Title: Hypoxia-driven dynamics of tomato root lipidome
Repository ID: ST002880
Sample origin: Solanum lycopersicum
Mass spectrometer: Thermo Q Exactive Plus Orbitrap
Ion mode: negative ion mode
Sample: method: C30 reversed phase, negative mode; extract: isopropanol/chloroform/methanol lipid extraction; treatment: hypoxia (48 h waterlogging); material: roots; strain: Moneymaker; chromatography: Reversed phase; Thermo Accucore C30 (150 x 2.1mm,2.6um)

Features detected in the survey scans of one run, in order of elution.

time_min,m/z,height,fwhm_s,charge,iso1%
0.09,325.8959,8.5e4,13,-,-
0.11,380.9096,1.2e5,26,-,-
0.13,289.8464,3.1e5,26,-,-
0.15,319.8170,1.1e5,8,-,-
0.15,113.0229,6.9e4,14,-,-
0.16,195.8101,2.1e5,4,-,-
0.16,247.8795,1.2e5,17,-,-
0.16,199.8043,1.0e5,4,-,-
0.16,207.8361,7.6e4,7,-,-
0.17,117.9177,4.1e5,10,-,-
0.17,293.8697,3.9e5,26,-,-
0.17,197.8072,2.6e5,4,-,-
0.17,295.8666,1.6e5,21,-,-
0.17,294.8694,8.8e4,26,-,-
0.17,321.8140,7.9e4,8,-,-
0.17,205.8391,7.6e4,7,-,-
0.25,144.9283,1.1e5,14,-,-
0.27,100.9245,4.1e5,5,-,-
0.28,144.9160,9.4e4,4,-,-
0.34,131.9143,4.0e5,33,-,-
0.34,117.9177,4.0e5,8,-,-
0.34,115.9155,9.4e4,11,-,-
0.35,144.9164,8.9e4,12,-,-
0.35,102.9312,7.3e4,2,-,-
0.36,100.9245,3.8e5,7,-,-
0.36,279.0721,3.5e5,8,-,-
0.36,115.9152,8.9e4,8,-,-
0.42,117.9349,3.8e5,9,-,-
0.43,113.9248,5.8e5,7,-,-
0.45,144.9283,9.0e4,13,-,-
0.50,146.9222,1.4e5,3,-,-
0.53,148.9378,6.6e4,19,-,-
0.54,113.9248,6.0e5,11,-,-
0.56,144.8662,8.4e4,14,-,-
0.56,115.8789,8.1e4,27,-,-
0.57,117.9237,1.0e5,33,-,-
0.57,144.9166,8.2e4,11,-,-
0.58,115.9154,7.8e4,15,-,-
0.60,100.9245,3.1e5,6,-,-
0.62,144.9165,8.0e4,12,-,-
0.64,133.9223,4.2e5,6,-,-
0.66,101.9399,2.2e5,5,-,-
0.67,100.9245,3.2e5,2,-,-
0.67,160.9343,7.0e4,30,-,-
0.69,100.9245,3.3e5,6,-,-
0.71,115.9153,7.5e4,14,-,-
0.76,193.9304,7.0e4,3,-,-
0.77,173.9252,3.9e5,17,-,-
0.78,144.9165,7.6e4,10,-,-
0.81,115.9601,8.8e4,30,-,-
0.82,135.8935,4.2e5,6,-,-
0.82,100.9245,3.8e5,6,-,-
0.82,117.9177,3.7e5,9,-,-
0.82,163.8963,3.6e5,5,-,-
0.82,181.8884,2.2e5,4,-,-
0.82,132.8989,1.8e5,5,-,-
0.82,137.8906,1.3e5,8,-,-
0.85,365.0180,4.8e5,6,-,-
0.85,103.0383,2.1e5,4,-,-
0.85,112.9892,9.8e4,9,-,-
0.85,251.8850,8.2e4,8,-,-
0.88,142.9974,5.9e5,11,-,-
0.88,254.9056,4.7e5,6,-,-
0.88,363.1299,4.6e5,11,-,-
0.88,481.1119,4.5e5,8,-,-
0.88,306.9191,4.2e5,5,-,-
0.88,228.9025,3.9e5,6,-,-
0.88,240.0277,3.2e5,10,-,-
0.88,172.9403,3.0e5,6,-,-
0.88,150.8857,2.8e5,6,-,-
0.88,332.9220,2.6e5,6,-,-
0.88,110.8975,2.6e5,6,-,-
0.88,322.8931,2.6e5,6,-,-
0.88,305.0515,2.4e5,8,-,-
0.88,367.1512,2.2e5,10,-,-
0.88,256.9026,2.2e5,6,-,-
0.88,152.8826,2.2e5,6,-,-
0.88,211.0176,2.1e5,11,-,-
0.88,623.2398,2.1e5,13,-,-
0.88,374.1244,2.0e5,13,-,-
0.88,265.0567,2.0e5,8,-,-
0.88,329.0876,2.0e5,13,-,-
0.88,659.2166,1.9e5,6,-,-
0.88,474.1768,1.9e5,11,-,-
0.88,127.0364,1.8e5,10,-,-
0.88,250.0567,1.8e5,11,-,-
0.88,483.1086,1.5e5,6,-,-
0.88,319.0584,1.5e5,6,-,-
0.88,228.9933,1.3e5,12,-,-
0.88,200.0193,1.3e5,10,-,-
0.88,314.8615,1.2e5,7,-,-
0.88,212.0197,1.2e5,10,-,-
0.88,260.9161,1.2e5,13,-,-
0.88,139.0058,1.1e5,8,-,-
0.88,217.0535,9.6e4,10,-,-
0.88,242.0249,8.9e4,8,-,-
0.88,359.1195,8.1e4,6,-,-
0.88,447.1504,7.0e4,8,-,-
0.90,348.1007,5.4e5,8,1,18
0.90,358.0828,3.9e5,11,-,-
0.90,108.9005,3.8e5,6,-,-
0.90,226.9960,3.0e5,8,-,-
0.90,357.1219,3.0e5,8,-,-
0.90,278.9208,2.4e5,11,-,-
0.90,364.0959,2.3e5,8,-,-
0.90,157.0495,2.3e5,13,-,-
0.90,348.0537,2.2e5,8,-,-
0.90,439.1166,2.1e5,10,-,-
0.90,401.1090,1.9e5,10,-,-
0.90,299.0904,1.7e5,8,-,-
0.90,333.1932,1.5e5,14,-,-
0.90,296.0623,1.5e5,8,-,-
0.90,390.8802,1.4e5,6,-,-
0.90,308.9159,1.4e5,6,-,-
0.90,342.1344,1.0e5,11,-,-
0.90,318.0904,9.4e4,6,-,-
0.90,270.8796,8.8e4,6,-,-
0.90,423.0897,8.7e4,6,-,-
0.90,188.9145,7.7e4,6,-,-
0.93,248.0927,3.3e5,10,-,-
0.93,385.1143,2.6e5,13,-,-
0.93,215.0324,1.8e5,5,-,-
0.93,312.1097,1.4e5,10,-,-
0.93,327.1217,1.4e5,8,-,-
0.93,183.8970,1.0e5,9,-,-
0.93,298.1085,8.7e4,6,-,-
0.93,459.1639,7.4e4,8,-,-
0.93,137.0344,6.7e4,10,-,-
0.96,134.0459,6.1e5,11,-,-
0.96,449.1452,3.8e5,13,1,22
0.96,309.1193,3.2e5,11,-,-
0.96,321.1456,2.9e5,11,-,-
0.96,115.0021,2.2e5,11,-,-
0.96,262.0932,2.1e5,11,-,-
0.96,186.1127,1.9e5,14,-,-
0.96,255.0907,1.7e5,10,-,-
0.96,185.0446,1.7e5,10,-,-
0.96,172.0606,1.1e5,8,-,-
0.96,164.0342,1.1e5,11,-,-
0.96,225.0612,9.9e4,14,-,-
0.96,215.0555,9.9e4,8,-,-
0.98,181.0497,6.0e5,13,-,-
0.98,282.1135,5.1e5,13,1,28
0.98,447.0948,4.6e5,6,-,-
0.98,407.1561,4.6e5,8,-,-
0.98,130.9429,4.3e5,8,-,-
0.98,203.0555,3.9e5,13,-,-
0.98,168.0292,3.8e5,8,-,-
0.98,172.0242,3.8e5,11,-,-
0.98,337.1505,3.7e5,10,-,-
0.98,475.1264,3.6e5,8,-,-
0.98,521.1241,3.5e5,14,1,36
0.98,165.0547,3.5e5,8,-,-
0.98,167.0340,3.4e5,10,-,-
0.98,214.1444,3.4e5,10,-,-
0.98,145.0130,3.4e5,13,-,-
0.98,257.0817,3.3e5,6,-,-
0.98,149.0233,3.3e5,8,-,-
0.98,177.0184,3.2e5,6,-,-
0.98,265.1195,3.1e5,10,-,-
0.98,147.0651,2.9e5,11,-,-
0.98,163.0238,2.9e5,13,-,-
0.98,117.0179,2.9e5,8,-,-
0.98,318.0620,2.9e5,8,-,-
0.98,301.0712,2.8e5,11,-,-
0.98,147.0439,2.5e5,10,-,-
0.98,239.0922,2.5e5,8,-,-
0.98,217.1077,2.4e5,13,-,-
0.98,259.0976,2.4e5,10,-,-
0.98,323.0984,2.3e5,8,-,-
0.98,611.2556,2.1e5,10,-,-
0.98,232.0823,2.1e5,11,-,-
0.98,161.0444,2.1e5,13,-,-
0.98,421.1723,2.1e5,6,-,-
0.98,270.0561,2.0e5,10,-,-
0.98,444.9456,1.9e5,11,-,-
0.98,569.2450,1.9e5,10,-,-
0.98,261.1343,1.8e5,15,-,-
0.98,161.0809,1.8e5,11,-,-
0.98,261.9141,1.7e5,14,-,-
0.98,218.0302,1.7e5,8,-,-
0.98,315.1447,1.6e5,10,-,-
0.98,241.1078,1.6e5,10,-,-
0.98,222.0767,1.6e5,11,-,-
0.98,203.0919,1.6e5,8,-,-
0.98,403.1397,1.6e5,11,-,-
0.98,231.0870,1.5e5,8,-,-
0.98,193.0497,1.5e5,8,-,-
0.98,329.1228,1.5e5,13,-,-
0.98,223.0971,1.5e5,11,-,-
0.98,446.0985,1.4e5,8,-,-
0.98,220.0609,1.4e5,8,-,-
0.98,469.1929,1.4e5,11,-,-
0.98,112.0026,1.3e5,13,-,-
0.98,200.1285,1.3e5,10,-,-
0.98,320.0315,1.2e5,16,-,-
0.98,409.1731,1.2e5,16,-,-
0.98,239.0324,1.2e5,10,-,-
0.98,355.1763,1.2e5,16,-,-
0.98,519.1084,1.2e5,14,-,-
0.98,417.2132,1.2e5,11,-,-
0.98,183.0653,1.1e5,6,-,-
0.98,379.1246,1.1e5,11,-,-
0.98,395.1195,9.8e4,11,-,-
0.98,475.2182,9.6e4,11,-,-
0.98,279.1349,8.9e4,8,-,-
0.98,381.1669,8.8e4,6,-,-
0.98,461.1659,8.7e4,11,-,-
0.98,127.0386,8.4e4,26,-,-
0.98,473.2014,8.2e4,8,-,-
0.98,624.2435,8.0e4,10,-,-
0.98,189.0760,7.8e4,10,-,-
0.98,296.0821,7.7e4,8,-,-
0.98,231.0506,7.1e4,8,-,-
1.01,255.1237,5.0e5,10,-,-
1.01,227.0920,4.9e5,16,-,-
1.01,341.1970,4.8e5,10,1,34
1.01,175.0966,4.7e5,8,-,-
1.01,479.2133,4.4e5,8,-,-
1.01,549.2008,4.4e5,8,-,-
1.01,203.1282,4.3e5,6,-,-
1.01,493.2291,4.3e5,8,1,18
1.01,379.1610,4.2e5,6,-,-
1.01,269.1396,4.1e5,14,-,-
1.01,199.0969,3.8e5,10,-,-
1.01,171.0653,3.8e5,11,-,-
1.01,331.1220,3.8e5,10,-,-
1.01,307.1551,3.7e5,10,-,-
1.01,159.0651,3.6e5,14,-,-
1.01,189.1124,3.6e5,6,-,-
1.01,283.1551,3.4e5,13,-,-
1.01,225.1127,3.4e5,8,-,-
1.01,551.2342,3.3e5,8,-,-
1.01,177.0548,3.1e5,10,-,-
1.01,237.0764,3.1e5,8,-,-
1.01,118.0284,3.0e5,6,-,-
1.01,257.1030,2.9e5,6,-,-
1.01,213.1127,2.9e5,10,-,-
1.01,497.2239,2.8e5,8,-,-
1.01,154.0135,2.8e5,10,-,-
1.01,236.0924,2.8e5,5,-,-
1.01,163.0390,2.6e5,10,-,-
1.01,159.0288,2.6e5,14,-,-
1.01,297.1705,2.6e5,14,-,-
1.01,419.1561,2.6e5,8,-,-
1.01,179.0340,2.5e5,10,-,-
1.01,229.0867,2.4e5,10,-,-
1.01,117.0543,2.4e5,10,-,-
1.01,271.1551,2.3e5,8,-,-
1.01,157.0859,2.2e5,16,-,-
1.01,183.1018,2.2e5,8,-,-
1.01,257.1395,2.1e5,10,-,-
1.01,487.2186,2.1e5,10,-,-
1.01,209.0813,2.1e5,8,-,-
1.01,311.1866,2.1e5,14,-,-
1.01,136.0391,2.0e5,8,-,-
1.01,213.0763,1.9e5,8,-,-
1.01,238.0717,1.9e5,8,-,-
1.01,243.1236,1.8e5,13,-,-
1.01,285.1343,1.8e5,14,-,-
1.01,259.1187,1.8e5,6,-,-
1.01,583.2605,1.7e5,11,-,-
1.01,215.0920,1.7e5,14,-,-
1.01,195.0654,1.7e5,8,-,-
1.01,393.1768,1.5e5,8,-,-
1.01,192.9957,1.5e5,6,-,-
1.01,231.1235,1.4e5,8,-,-
1.01,229.1078,1.4e5,8,-,-
1.01,299.1864,1.4e5,11,-,-
1.01,143.0701,1.4e5,10,-,-
1.01,255.0664,1.4e5,11,-,-
1.01,219.1232,1.3e5,10,-,-
1.01,357.1920,1.3e5,10,-,-
1.01,122.0234,1.3e5,8,-,-
1.01,311.1504,1.3e5,8,-,-
1.01,431.2283,1.2e5,11,-,-
1.01,271.1187,1.1e5,10,-,-
1.01,179.0704,1.1e5,10,-,-
1.01,337.1658,1.1e5,8,-,-
1.01,303.1814,1.1e5,10,-,-
1.01,391.1613,1.1e5,10,-,-
1.01,233.1027,1.0e5,10,-,-
1.01,273.1344,9.6e4,14,-,-
1.01,214.1081,9.5e4,15,-,-
1.01,279.1267,9.4e4,14,-,-
1.01,247.1185,8.9e4,8,-,-
1.01,389.1818,8.3e4,8,-,-
1.01,143.0338,8.1e4,16,-,-
1.01,625.2712,8.0e4,8,-,-
1.01,162.0186,7.2e4,24,-,-
1.01,153.0545,6.9e4,11,-,-
1.04,215.1283,5.4e5,8,-,-
1.04,227.1285,5.1e5,13,-,-
1.04,455.1558,4.7e5,6,-,-
1.04,287.0020,4.4e5,10,-,-
1.04,219.1749,3.8e5,8,-,-
1.04,105.0178,3.6e5,11,-,-
1.04,207.0656,2.8e5,10,-,-
1.04,315.1813,2.7e5,11,-,-
1.04,343.2126,2.2e5,14,-,-
1.04,321.1707,2.0e5,10,-,-
1.04,489.1434,1.9e5,8,-,-
1.04,197.0812,1.8e5,11,-,-
1.04,113.0225,1.8e5,18,-,-
1.04,121.0705,1.7e5,6,-,-
1.04,245.1393,1.6e5,8,-,-
1.04,261.0980,1.6e5,8,-,-
1.04,135.0438,1.5e5,8,-,-
1.04,285.1707,1.4e5,16,-,-
1.04,155.0703,1.4e5,10,-,-
1.04,267.0874,1.2e5,6,-,-
1.04,150.0007,1.1e5,6,-,-
1.04,637.3928,1.0e5,6,-,-
1.04,301.1295,7.7e4,6,-,-
1.06,287.1500,4.1e5,11,-,-
1.06,229.1441,3.3e5,11,-,-
1.06,181.0861,3.1e5,11,-,-
1.06,295.1549,2.4e5,13,-,-
1.06,152.0342,2.4e5,10,-,-
1.06,225.0553,1.9e5,8,-,-
1.06,185.1175,1.6e5,10,-,-
1.06,329.1332,1.5e5,8,-,-
1.06,217.1440,1.5e5,10,-,-
1.06,303.1450,1.3e5,10,-,-
1.06,232.0433,1.0e5,6,-,-
1.06,220.9543,8.3e4,6,-,-
1.09,199.0757,5.6e5,8,-,-
1.09,241.1443,3.4e5,13,-,-
1.09,199.1332,1.5e5,11,-,-
1.09,135.0286,1.5e5,13,-,-
1.09,289.0466,1.2e5,6,-,-
1.09,166.0500,1.1e5,13,-,-
1.12,421.2081,4.1e5,8,-,-
1.12,243.1600,3.2e5,11,-,-
1.12,381.1530,1.6e5,11,-,-
1.12,423.1639,1.4e5,8,-,-
1.12,207.1384,1.2e5,16,-,-
1.12,101.0593,1.1e5,13,-,-
1.12,209.1539,9.8e4,13,-,-
1.12,158.9674,9.6e4,11,-,-
1.12,296.1504,9.2e4,11,-,-
1.14,220.1461,6.1e5,6,-,-
1.14,209.1177,6.0e5,8,-,-
1.14,438.0986,5.4e5,6,-,-
1.14,435.2233,4.4e5,10,-,-
1.14,393.1012,4.4e5,8,-,-
1.14,387.2865,4.0e5,6,-,-
1.14,256.1918,3.9e5,8,-,-
1.14,681.2975,3.9e5,10,1,41
1.14,251.1325,3.2e5,6,-,-
1.14,257.1757,2.1e5,8,-,-
1.14,345.1554,2.1e5,14,-,-
1.14,325.1659,2.1e5,13,-,-
1.14,319.1761,1.8e5,10,-,-
1.14,318.1919,1.7e5,6,-,-
1.14,392.0937,1.7e5,10,-,-
1.14,533.3153,1.5e5,6,-,-
1.14,329.1972,1.5e5,11,-,-
1.14,213.1489,1.4e5,10,-,-
1.14,211.1332,1.3e5,13,-,-
1.14,269.1759,1.2e5,13,-,-
1.14,323.2228,1.1e5,13,-,-
1.14,225.1491,9.3e4,14,-,-
1.14,283.1913,8.1e4,13,-,-
1.17,427.9862,6.2e5,5,-,-
1.17,357.2284,6.1e5,8,1,16
1.17,425.9897,5.9e5,5,-,-
1.17,577.3790,5.7e5,5,-,-
1.17,400.0417,4.2e5,5,-,-
1.17,576.3625,4.1e5,5,-,-
1.17,333.1355,3.6e5,6,-,-
1.17,201.1489,3.3e5,6,-,-
1.17,364.1764,3.2e5,8,-,-
1.17,575.3617,3.1e5,6,-,-
1.17,414.0758,2.9e5,6,1,31
1.17,307.1915,2.8e5,10,-,-
1.17,413.0779,2.6e5,6,-,-
1.17,223.1698,2.0e5,10,-,-
1.17,553.2848,1.9e5,5,-,-
1.17,271.1912,1.8e5,6,-,-
1.17,313.2385,1.7e5,6,-,-
1.17,361.1326,1.6e5,11,-,-
1.17,195.1382,1.5e5,11,-,-
1.17,399.2023,1.5e5,6,-,-
1.17,281.1756,1.4e5,10,-,-
1.17,231.1598,1.4e5,13,-,-
1.17,193.9304,1.2e5,8,-,-
1.17,215.1646,1.1e5,19,-,-
1.17,349.1093,1.1e5,6,-,-
1.17,285.2070,1.0e5,16,-,-
1.17,287.2228,7.3e4,10,-,-
1.20,313.1656,6.0e5,13,1,18
1.20,135.8935,5.1e5,8,-,-
1.20,205.8390,4.6e5,6,-,-
1.20,153.8674,3.5e5,8,-,-
1.20,193.8147,3.5e5,5,-,-
1.20,122.8969,3.5e5,8,-,-
1.20,160.8408,3.1e5,5,-,-
1.20,323.8108,3.1e5,6,-,-
1.20,194.0815,3.0e5,8,-,-
